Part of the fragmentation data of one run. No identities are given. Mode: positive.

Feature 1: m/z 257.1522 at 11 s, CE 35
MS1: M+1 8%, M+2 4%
above 50% of base peak: 212.095. below 4%: 90.092 / 123.011 / 194.119 / 194.137 / 212.004 / 212.177 / 240.142.

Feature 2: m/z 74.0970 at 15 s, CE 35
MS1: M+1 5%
above 50% of base peak: 74.097. below 4%: 54.952 / 57.690 / 59.982 / 67.630.

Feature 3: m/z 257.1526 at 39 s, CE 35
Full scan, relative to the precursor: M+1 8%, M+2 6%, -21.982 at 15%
above 50% of base peak: 212.095. 4-15%: 194.118 / 194.138. below 4%: 90.092 / 212.009 / 212.028 / 213.036 / 240.142.

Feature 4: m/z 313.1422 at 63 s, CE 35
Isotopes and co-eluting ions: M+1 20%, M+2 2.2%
above 50% of base peak: 91.055. 15-50%: 149.023. 4-15%: 193.133. below 4%: 51.081 / 56.050 / 84.949 / 91.077 / 166.121 / 175.117 / 176.107 / 194.117 / 209.999 / 221.129 / 239.140 / 243.149 / 295.131.

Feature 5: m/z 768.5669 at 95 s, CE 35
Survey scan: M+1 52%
above 50% of base peak: 319.109 / 375.171. 15-50%: 184.073. 4-15%: 57.071 / 263.046. below 4%: 86.097 / 95.086 / 375.375 / 376.174 / 431.234 / 435.229.

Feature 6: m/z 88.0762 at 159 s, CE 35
above 50% of base peak: 72.081. 4-15%: 53.553 / 53.569 / 57.802 / 70.066 / 81.497 / 83.659.

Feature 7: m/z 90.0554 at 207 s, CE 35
above 50% of base peak: 72.081. 4-15%: 50.094 / 67.815 / 77.494 / 84.877.

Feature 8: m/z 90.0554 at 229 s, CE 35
above 50% of base peak: 72.082. 15-50%: 82.992 / 90.056.

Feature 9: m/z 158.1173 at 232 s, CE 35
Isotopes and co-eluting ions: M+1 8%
above 50% of base peak: 158.117. below 4%: 112.076.

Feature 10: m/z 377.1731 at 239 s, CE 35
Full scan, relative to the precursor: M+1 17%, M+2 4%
above 50% of base peak: 212.095. below 4%: 90.092 / 212.007 / 212.171.

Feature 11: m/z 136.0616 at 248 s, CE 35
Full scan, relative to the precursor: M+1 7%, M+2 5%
above 50% of base peak: 136.062. below 4%: 119.035.

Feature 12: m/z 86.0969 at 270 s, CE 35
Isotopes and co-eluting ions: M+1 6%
above 50% of base peak: 86.097. 15-50%: 69.070. below 4%: 58.066.

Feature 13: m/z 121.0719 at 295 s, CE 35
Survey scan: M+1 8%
above 50% of base peak: 100.025 / 118.035. 15-50%: 63.045. 4-15%: 87.949.

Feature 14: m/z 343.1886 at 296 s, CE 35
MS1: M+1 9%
above 50% of base peak: 212.095. below 4%: 194.084 / 212.128 / 212.174.

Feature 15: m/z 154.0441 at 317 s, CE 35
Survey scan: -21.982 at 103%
above 50% of base peak: 110.072. 15-50%: 87.192 / 91.286 / 95.061 / 113.393. 4-15%: 52.813 / 74.769 / 75.425 / 91.903 / 111.587 / 125.505.

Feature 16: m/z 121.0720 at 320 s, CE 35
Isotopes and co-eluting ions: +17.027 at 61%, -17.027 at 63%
above 50% of base peak: 100.025 / 118.035. 15-50%: 80.050. 4-15%: 55.995 / 79.073.

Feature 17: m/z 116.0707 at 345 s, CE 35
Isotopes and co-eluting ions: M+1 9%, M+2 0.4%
above 50% of base peak: 70.066. 15-50%: 116.071.

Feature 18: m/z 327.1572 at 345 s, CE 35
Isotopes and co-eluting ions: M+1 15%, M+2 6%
above 50% of base peak: 212.095. below 4%: 90.092 / 212.010 / 212.061.

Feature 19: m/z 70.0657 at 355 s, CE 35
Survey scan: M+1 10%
above 50% of base peak: 70.066. below 4%: 68.050.

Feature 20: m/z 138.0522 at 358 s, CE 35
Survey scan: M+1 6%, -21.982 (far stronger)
above 50% of base peak: 138.054. below 4%: 78.955 / 110.060.

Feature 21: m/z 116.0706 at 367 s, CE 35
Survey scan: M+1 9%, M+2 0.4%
above 50% of base peak: 70.066. 15-50%: 116.071.

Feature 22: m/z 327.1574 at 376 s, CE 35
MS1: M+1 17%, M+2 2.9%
above 50% of base peak: 212.095. below 4%: 90.092 / 212.128 / 212.175.

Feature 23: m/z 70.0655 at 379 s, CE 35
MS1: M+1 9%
above 50% of base peak: 70.066. below 4%: 68.050.

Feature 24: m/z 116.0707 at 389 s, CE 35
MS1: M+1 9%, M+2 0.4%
above 50% of base peak: 70.066. 15-50%: 116.071.

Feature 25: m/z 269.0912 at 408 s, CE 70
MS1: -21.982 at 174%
above 50% of base peak: 59.122 / 59.495 / 61.386 / 112.249 / 138.111 / 187.951.

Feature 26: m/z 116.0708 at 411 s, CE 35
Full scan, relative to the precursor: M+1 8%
above 50% of base peak: 70.066. 15-50%: 116.071.

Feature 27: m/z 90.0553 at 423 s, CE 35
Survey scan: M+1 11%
above 50% of base peak: 90.055. 4-15%: 52.388 / 61.852 / 65.197 / 72.082 / 79.690.

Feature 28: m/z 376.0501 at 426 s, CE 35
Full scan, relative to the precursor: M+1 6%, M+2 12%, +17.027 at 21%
above 50% of base peak: 126.022. below 4%: 108.012 / 125.984 / 126.055.

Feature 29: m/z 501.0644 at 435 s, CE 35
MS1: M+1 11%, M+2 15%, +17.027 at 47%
above 50% of base peak: 126.022. 4-15%: 251.036. below 4%: 126.059.

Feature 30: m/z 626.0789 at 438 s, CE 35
above 50% of base peak: 126.022. 15-50%: 251.036. below 4%: 125.986 / 126.055 / 126.064 / 251.010.

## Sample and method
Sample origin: Mus musculus
MS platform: Thermo Q Exactive Orbitrap
Material: fetal brain
Genotype: wild type dam
Health: normal pregnancy (euglycemic)
Time: embryonic day 15
Treatment: 13C-glucose infusion of dam for 3 hours
Run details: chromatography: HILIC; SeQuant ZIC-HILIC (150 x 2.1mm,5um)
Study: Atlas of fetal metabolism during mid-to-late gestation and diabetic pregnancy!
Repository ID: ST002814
